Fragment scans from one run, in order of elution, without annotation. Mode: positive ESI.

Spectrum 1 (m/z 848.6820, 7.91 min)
{m/z 790.6235 (100), m/z 789.4805 (6), m/z 184.0725 (15)}

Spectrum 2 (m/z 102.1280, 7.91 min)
{m/z 102.1294 (100), m/z 74.0994 (3), m/z 60.0849 (38), m/z 60.0482 (46), m/z 58.0686 (4)}

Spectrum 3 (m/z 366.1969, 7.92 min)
{m/z 324.1823 (7), m/z 279.0955 (100), m/z 201.0439 (15), m/z 88.1145 (31)}

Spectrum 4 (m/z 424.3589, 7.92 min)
{m/z 424.3605 (100), m/z 407.3385 (35), m/z 337.2282 (5), m/z 337.1932 (4), m/z 325.3269 (5), m/z 325.2849 (4), m/z 239.1480 (83), m/z 195.1274 (8), m/z 177.1059 (3), m/z 151.1020 (4), m/z 133.0874 (23), m/z 89.0625 (12), m/z 88.1122 (3), m/z 84.0830 (3)}

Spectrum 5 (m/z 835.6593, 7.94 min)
{m/z 835.6583 (100), m/z 776.5884 (20), m/z 652.5970 (11), m/z 184.0731 (1)}

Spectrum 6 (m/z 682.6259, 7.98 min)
{m/z 682.6195 (100), m/z 665.4532 (68), m/z 664.6139 (20), m/z 609.3901 (13), m/z 608.3884 (5), m/z 553.3509 (7), m/z 553.3283 (6), m/z 552.3221 (4), m/z 497.2694 (3), m/z 496.2713 (3), m/z 282.2800 (3), m/z 100.1117 (3), m/z 88.1130 (26), m/z 59.0631 (8)}

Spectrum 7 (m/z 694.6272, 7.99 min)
{m/z 694.6274 (77), m/z 634.4703 (5), m/z 579.5308 (100), m/z 577.5818 (4), m/z 100.1136 (21)}

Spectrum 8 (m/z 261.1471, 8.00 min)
{m/z 244.1531 (42), m/z 201.0715 (15), m/z 160.0374 (34), m/z 159.0343 (48), m/z 149.0216 (13), m/z 141.0470 (26), m/z 141.0068 (26), m/z 140.0042 (26), m/z 114.0942 (12), m/z 99.9792 (16), m/z 98.9774 (100)}

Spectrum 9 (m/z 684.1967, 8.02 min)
{m/z 684.1989 (100), m/z 489.0515 (1), m/z 445.1190 (1), m/z 429.0865 (27), m/z 400.9854 (2), m/z 355.0677 (11), m/z 341.0159 (18), m/z 324.9894 (1), m/z 295.1022 (1), m/z 281.0500 (3), m/z 266.9990 (2), m/z 221.0832 (4), m/z 207.0314 (2), m/z 147.0652 (1)}

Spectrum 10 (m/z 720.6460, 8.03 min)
{m/z 720.6468 (100), m/z 660.4894 (6), m/z 621.5972 (1), m/z 603.5977 (1), m/z 579.5304 (12), m/z 369.3492 (1), m/z 322.2100 (2), m/z 321.2108 (2), m/z 100.1133 (26), m/z 83.0872 (1)}

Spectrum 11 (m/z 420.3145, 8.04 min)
{m/z 420.3190 (100), m/z 411.3087 (11), m/z 385.3362 (4), m/z 325.0430 (24), m/z 322.9955 (5), m/z 312.9996 (24), m/z 297.0216 (13), m/z 288.1981 (3), m/z 264.2737 (7), m/z 264.2650 (6), m/z 222.0166 (8), m/z 162.9460 (10), m/z 150.0278 (6), m/z 149.0271 (15)}

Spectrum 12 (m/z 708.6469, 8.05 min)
{m/z 708.6449 (100), m/z 691.4720 (3), m/z 673.5593 (3), m/z 663.4495 (18), m/z 607.3860 (8), m/z 603.5776 (3), m/z 551.3217 (7), m/z 88.1137 (58), m/z 59.0618 (2)}

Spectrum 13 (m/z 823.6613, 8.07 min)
{m/z 823.6596 (100), m/z 764.5875 (23), m/z 640.5967 (11)}

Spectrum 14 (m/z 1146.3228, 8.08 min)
{m/z 1146.3241 (100), m/z 1111.2863 (4), m/z 1111.2511 (4), m/z 835.6683 (5), m/z 823.6804 (4), m/z 823.6470 (4), m/z 503.1090 (10), m/z 445.1284 (4), m/z 445.1107 (4), m/z 429.0757 (5), m/z 371.1006 (11), m/z 355.0718 (12), m/z 341.0193 (3), m/z 281.0481 (5)}

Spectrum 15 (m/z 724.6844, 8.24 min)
{m/z 724.6913 (100), m/z 707.5258 (13), m/z 689.5097 (9), m/z 664.4652 (49), m/z 664.4231 (11), m/z 608.4023 (10), m/z 608.3684 (4), m/z 552.3253 (10), m/z 451.3386 (6), m/z 439.2082 (3), m/z 371.3496 (7), m/z 334.2014 (3), m/z 88.1141 (4), m/z 59.0636 (16)}

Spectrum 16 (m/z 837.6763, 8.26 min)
{m/z 837.6750 (100), m/z 778.6027 (22), m/z 654.6113 (11)}

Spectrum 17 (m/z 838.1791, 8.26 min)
{m/z 838.1804 (24), m/z 779.6071 (25), m/z 778.6047 (100), m/z 655.6160 (11), m/z 654.6126 (63)}

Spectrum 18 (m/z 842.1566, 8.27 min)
{m/z 842.1536 (100), m/z 839.6802 (3), m/z 823.6951 (5), m/z 812.6150 (2), m/z 809.5364 (2), m/z 780.6073 (2), m/z 656.6074 (2), m/z 632.6297 (7), m/z 614.6212 (3), m/z 526.3470 (4), m/z 184.0733 (48), m/z 125.0012 (2)}

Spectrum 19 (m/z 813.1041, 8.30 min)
{m/z 795.6884 (3), m/z 794.6826 (100), m/z 650.6414 (6), m/z 632.6310 (48), m/z 614.6205 (14), m/z 282.2785 (4), m/z 264.2685 (33)}

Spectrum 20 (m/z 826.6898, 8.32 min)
{m/z 815.6937 (100), m/z 808.6995 (3), m/z 778.6031 (24), m/z 654.6132 (12), m/z 646.6497 (3), m/z 436.3432 (3), m/z 184.0733 (22)}

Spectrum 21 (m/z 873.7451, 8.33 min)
{m/z 873.7436 (30), m/z 815.6959 (100), m/z 786.5946 (11), m/z 184.0731 (15)}

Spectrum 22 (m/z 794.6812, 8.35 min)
{m/z 794.6810 (100), m/z 759.6429 (1), m/z 632.6329 (2), m/z 616.6362 (2), m/z 614.6193 (6), m/z 602.6225 (1), m/z 577.5144 (1), m/z 521.3837 (1), m/z 282.2779 (1), m/z 264.2680 (12), m/z 252.2673 (1), m/z 184.0730 (1)}

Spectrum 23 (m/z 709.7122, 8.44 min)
{m/z 709.7117 (100), m/z 664.4622 (1), m/z 632.6245 (1), m/z 622.6091 (6), m/z 604.6000 (12), m/z 586.5969 (1), m/z 264.2679 (2), m/z 88.1134 (25), m/z 59.0636 (1)}

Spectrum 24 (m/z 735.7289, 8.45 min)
{m/z 735.7297 (100), m/z 648.6227 (8), m/z 630.6140 (19), m/z 612.5957 (1), m/z 264.2697 (2), m/z 88.1135 (28)}

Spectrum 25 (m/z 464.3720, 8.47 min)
{m/z 464.3704 (91), m/z 434.8522 (4), m/z 434.3348 (100), m/z 431.0856 (5), m/z 425.3356 (15), m/z 264.2684 (3), m/z 222.0186 (3), m/z 171.1359 (7), m/z 162.9433 (11), m/z 149.0224 (3), m/z 88.1145 (9), m/z 74.0988 (76)}

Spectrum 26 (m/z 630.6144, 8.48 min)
{m/z 630.6137 (100), m/z 612.6030 (7), m/z 600.6138 (3), m/z 595.5403 (1), m/z 282.2755 (2), m/z 280.2613 (2), m/z 264.2664 (23), m/z 262.2509 (13), m/z 252.2658 (2), m/z 250.2526 (1), m/z 100.1118 (1)}

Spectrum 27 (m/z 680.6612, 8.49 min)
{m/z 680.6587 (33), m/z 670.6164 (4), m/z 663.4507 (100), m/z 662.6376 (6), m/z 645.5711 (4), m/z 607.3896 (29), m/z 551.3240 (18), m/z 495.2596 (16), m/z 439.2050 (3), m/z 369.3507 (3), m/z 59.0638 (3)}

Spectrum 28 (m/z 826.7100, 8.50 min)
{m/z 826.7015 (80), m/z 808.6997 (100), m/z 664.6584 (5), m/z 646.6460 (46), m/z 628.6367 (10), m/z 264.2682 (18)}

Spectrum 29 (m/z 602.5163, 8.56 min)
{m/z 602.5137 (100), m/z 585.5321 (3), m/z 585.4398 (2), m/z 567.4789 (2), m/z 555.2673 (2), m/z 525.2082 (3), m/z 482.2007 (2), m/z 417.2548 (10), m/z 416.2542 (4), m/z 415.2520 (3), m/z 384.3201 (3), m/z 212.1168 (7), m/z 133.0856 (3), m/z 88.1136 (39)}

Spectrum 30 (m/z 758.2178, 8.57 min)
{m/z 758.2178 (100), m/z 503.1053 (12), m/z 429.0861 (9), m/z 415.0351 (5), m/z 355.0680 (5), m/z 341.0162 (8), m/z 326.9644 (1), m/z 295.1024 (1), m/z 281.0507 (16), m/z 266.9975 (1), m/z 221.0836 (3), m/z 207.0314 (1), m/z 184.0735 (1), m/z 147.0656 (1)}

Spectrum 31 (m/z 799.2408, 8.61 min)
{m/z 799.2462 (100), m/z 782.5574 (1), m/z 781.6699 (1), m/z 781.5456 (1), m/z 760.5887 (2), m/z 759.5490 (1), m/z 739.3665 (1), m/z 392.2883 (8), m/z 391.2838 (11), m/z 279.1601 (2), m/z 184.0713 (2), m/z 167.0323 (1), m/z 149.0216 (3), m/z 59.0628 (7)}

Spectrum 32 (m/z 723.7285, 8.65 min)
{m/z 723.7307 (100), m/z 706.5858 (2), m/z 688.5706 (2), m/z 663.4549 (1), m/z 636.6261 (9), m/z 618.6154 (21), m/z 600.6152 (1), m/z 370.3538 (18), m/z 369.3521 (12), m/z 337.2329 (1), m/z 320.2308 (1), m/z 319.2262 (1), m/z 264.2690 (4), m/z 88.1136 (31)}

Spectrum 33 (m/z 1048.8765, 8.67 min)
{m/z 1048.8774 (69), m/z 658.6081 (100), m/z 413.2648 (11)}

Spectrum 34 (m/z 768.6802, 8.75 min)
{m/z 768.6700 (100), m/z 750.5940 (1), m/z 727.5558 (1), m/z 709.5245 (1), m/z 627.5252 (5), m/z 579.5343 (15), m/z 495.4025 (22), m/z 481.3817 (1), m/z 467.3702 (18), m/z 389.3050 (2), m/z 310.3137 (1), m/z 282.2777 (2), m/z 184.0722 (2), m/z 88.1129 (6)}

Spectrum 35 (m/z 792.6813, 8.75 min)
{m/z 792.6700 (100), m/z 790.1780 (1), m/z 774.5379 (1), m/z 651.5504 (1), m/z 385.2713 (2), m/z 310.3088 (2), m/z 184.0719 (2), m/z 88.1129 (17)}

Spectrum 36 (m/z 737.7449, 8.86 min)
{m/z 737.7443 (100), m/z 650.6400 (12), m/z 632.6296 (31), m/z 614.6201 (2), m/z 264.2679 (5), m/z 88.1138 (44)}

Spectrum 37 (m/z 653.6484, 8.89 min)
{m/z 653.6537 (35), m/z 635.6412 (100), m/z 633.6389 (5), m/z 617.6269 (9), m/z 283.2849 (3), m/z 266.2760 (12), m/z 265.2703 (14), m/z 264.2673 (10)}

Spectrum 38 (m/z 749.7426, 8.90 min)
{m/z 749.7452 (25), m/z 650.6403 (30), m/z 632.6299 (100), m/z 614.6207 (9), m/z 264.2682 (20)}

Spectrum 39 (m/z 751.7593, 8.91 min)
{m/z 751.7594 (100), m/z 652.6520 (5), m/z 650.6359 (6), m/z 646.6445 (2), m/z 634.6377 (17), m/z 633.6308 (2), m/z 632.6269 (8), m/z 616.6100 (1), m/z 614.6119 (2), m/z 432.3554 (2), m/z 265.2740 (2), m/z 264.2697 (5), m/z 102.1285 (32), m/z 88.1138 (10)}

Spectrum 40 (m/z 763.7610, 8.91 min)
{m/z 763.7643 (100), m/z 676.6579 (4), m/z 664.6644 (6), m/z 658.6457 (16), m/z 646.6649 (3), m/z 646.6430 (8), m/z 414.2689 (3), m/z 185.0755 (9), m/z 184.0724 (59), m/z 88.1134 (22)}

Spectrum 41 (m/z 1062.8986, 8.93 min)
{m/z 1062.8898 (100), m/z 1002.6252 (3), m/z 672.6224 (92), m/z 413.2639 (11)}

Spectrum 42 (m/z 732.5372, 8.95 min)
{m/z 732.5425 (100), m/z 715.6019 (2), m/z 715.5414 (1), m/z 715.5064 (4), m/z 674.6154 (1), m/z 672.6371 (1), m/z 547.3303 (10), m/z 383.3733 (1), m/z 369.3510 (4), m/z 367.3393 (2), m/z 184.0735 (7), m/z 177.1130 (1), m/z 133.0854 (1), m/z 88.1140 (4)}

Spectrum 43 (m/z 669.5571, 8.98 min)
{m/z 669.5531 (100), m/z 651.6534 (4), m/z 634.5715 (3), m/z 609.2817 (2), m/z 449.4008 (2), m/z 369.3503 (50), m/z 301.2163 (5), m/z 259.2410 (4), m/z 205.1971 (2), m/z 161.1343 (3), m/z 149.1327 (2), m/z 147.1159 (2), m/z 135.1187 (2)}

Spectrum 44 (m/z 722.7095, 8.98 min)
{m/z 722.7056 (100), m/z 705.6174 (2), m/z 705.5735 (2), m/z 704.6873 (7), m/z 687.6202 (6), m/z 646.6508 (3), m/z 425.3824 (3), m/z 424.3782 (2), m/z 371.3564 (3), m/z 370.3503 (5), m/z 369.3507 (5), m/z 339.2849 (2), m/z 338.2778 (2), m/z 59.0631 (8)}

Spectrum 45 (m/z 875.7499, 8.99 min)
{m/z 840.7257 (5), m/z 840.7047 (8), m/z 840.5115 (6), m/z 839.6517 (11), m/z 817.7045 (4), m/z 815.5043 (5), m/z 790.6169 (4), m/z 788.6079 (100), m/z 787.5745 (10), m/z 619.4788 (5), m/z 575.5007 (14), m/z 549.4935 (13), m/z 184.0734 (12), m/z 59.0623 (7)}

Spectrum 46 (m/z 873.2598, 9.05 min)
{m/z 873.2624 (100), m/z 867.7175 (1), m/z 855.7273 (1), m/z 855.7026 (2), m/z 854.7715 (1), m/z 813.4511 (1), m/z 786.6043 (2), m/z 600.4976 (1), m/z 575.4633 (2), m/z 561.5010 (1), m/z 184.0743 (5), m/z 59.0641 (5)}

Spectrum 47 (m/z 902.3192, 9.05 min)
{m/z 902.3125 (100), m/z 885.7131 (23), m/z 867.7019 (65), m/z 771.6042 (22), m/z 743.6111 (8), m/z 629.4724 (74), m/z 611.4680 (25), m/z 605.4785 (55), m/z 577.5002 (9), m/z 576.5010 (12), m/z 575.4999 (93), m/z 349.2297 (8), m/z 275.1981 (10), m/z 88.1133 (32)}

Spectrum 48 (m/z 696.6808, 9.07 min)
{m/z 696.6736 (100), m/z 678.6710 (41), m/z 660.6597 (6), m/z 581.5314 (7), m/z 423.3718 (2), m/z 396.4204 (2), m/z 370.3546 (2), m/z 369.3497 (6), m/z 328.3199 (2), m/z 282.2797 (3)}

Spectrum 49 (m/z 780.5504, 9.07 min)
{m/z 780.5476 (100), m/z 763.6536 (3), m/z 763.6151 (1), m/z 745.6165 (13), m/z 744.4409 (1), m/z 733.5861 (1), m/z 721.4607 (7), m/z 597.4768 (7), m/z 575.5051 (3), m/z 475.3214 (3), m/z 223.0468 (2), m/z 184.0727 (6), m/z 146.9853 (1), m/z 102.1287 (1)}

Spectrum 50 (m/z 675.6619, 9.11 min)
{m/z 675.6624 (11), m/z 640.6242 (100), m/z 360.3515 (22)}

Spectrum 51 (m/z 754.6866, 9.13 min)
{m/z 754.6841 (100), m/z 737.4652 (2), m/z 719.5925 (4), m/z 696.5664 (1), m/z 695.4457 (1), m/z 681.6384 (1), m/z 681.6160 (4), m/z 672.6323 (2), m/z 551.4996 (5), m/z 523.4766 (2), m/z 358.2008 (1), m/z 184.0728 (2), m/z 96.9222 (1), m/z 88.1136 (27)}

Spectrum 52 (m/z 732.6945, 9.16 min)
{m/z 732.6904 (100), m/z 715.6030 (2), m/z 697.6092 (1), m/z 696.5814 (3), m/z 547.3284 (4), m/z 411.3770 (3), m/z 395.3634 (1), m/z 371.3590 (2), m/z 370.3545 (2), m/z 369.3473 (1), m/z 337.2379 (1), m/z 184.0732 (2), m/z 88.1139 (12), m/z 74.0986 (1)}

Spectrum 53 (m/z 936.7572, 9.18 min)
{m/z 936.7526 (100), m/z 919.7301 (24), m/z 901.7242 (9), m/z 663.4933 (9), m/z 639.4915 (4), m/z 637.4789 (4), m/z 625.5125 (2), m/z 623.5009 (5), m/z 617.5103 (3), m/z 615.4949 (5), m/z 601.5165 (3), m/z 591.4929 (12), m/z 589.4765 (2), m/z 575.4987 (10)}

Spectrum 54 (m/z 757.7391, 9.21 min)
{m/z 757.7385 (100), m/z 697.5840 (15), m/z 338.2448 (4), m/z 337.2392 (5), m/z 100.1131 (39), m/z 83.0870 (2)}

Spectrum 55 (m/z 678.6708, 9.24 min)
{m/z 678.6720 (21), m/z 660.6618 (35), m/z 643.6345 (100), m/z 642.6381 (9), m/z 641.6266 (6), m/z 362.3564 (6), m/z 361.3546 (5), m/z 264.2682 (13)}

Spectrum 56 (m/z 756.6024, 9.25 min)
{m/z 756.6021 (100), m/z 696.5820 (34), m/z 416.3072 (1), m/z 397.2966 (2), m/z 337.2400 (18)}

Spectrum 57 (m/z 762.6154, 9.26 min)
{m/z 762.6201 (100), m/z 702.5974 (4), m/z 680.6177 (54), m/z 601.5123 (5), m/z 573.4832 (7), m/z 491.4061 (7), m/z 465.3920 (12), m/z 463.3768 (5), m/z 184.0728 (8)}

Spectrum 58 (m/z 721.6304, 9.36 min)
{m/z 721.6199 (100), m/z 704.6035 (15), m/z 703.6381 (2), m/z 580.5332 (26), m/z 451.2298 (2), m/z 451.2155 (2), m/z 400.3615 (7), m/z 399.3613 (6), m/z 384.3707 (7), m/z 382.3556 (5), m/z 381.3494 (4), m/z 306.2562 (3), m/z 305.2518 (3), m/z 59.0642 (7)}

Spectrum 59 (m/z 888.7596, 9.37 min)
{m/z 888.7574 (100), m/z 871.7349 (57), m/z 853.7253 (3), m/z 617.5093 (2), m/z 615.4965 (39), m/z 603.5321 (2), m/z 601.5170 (9), m/z 591.4968 (24), m/z 589.4815 (29), m/z 577.5179 (21), m/z 575.4999 (16), m/z 573.4869 (2), m/z 569.4548 (3), m/z 277.2147 (4)}

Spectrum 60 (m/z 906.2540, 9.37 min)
{m/z 906.2534 (100), m/z 577.1329 (1), m/z 503.1071 (1), m/z 429.0867 (17), m/z 415.0351 (1), m/z 400.9882 (1), m/z 355.0682 (11), m/z 341.0177 (4), m/z 295.1032 (1), m/z 281.0502 (4), m/z 266.9984 (1), m/z 221.0844 (3), m/z 207.0322 (1), m/z 147.0656 (1)}

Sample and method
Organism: Rattus norvegicus
Study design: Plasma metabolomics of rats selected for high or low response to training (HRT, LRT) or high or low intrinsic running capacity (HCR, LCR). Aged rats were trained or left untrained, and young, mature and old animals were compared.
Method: RP LC-QTOF
Material: plasma
Treatment: untrained control
Time: 106 week of age
Sex: Female
Strain: low responder to training (LRT)
Dataset: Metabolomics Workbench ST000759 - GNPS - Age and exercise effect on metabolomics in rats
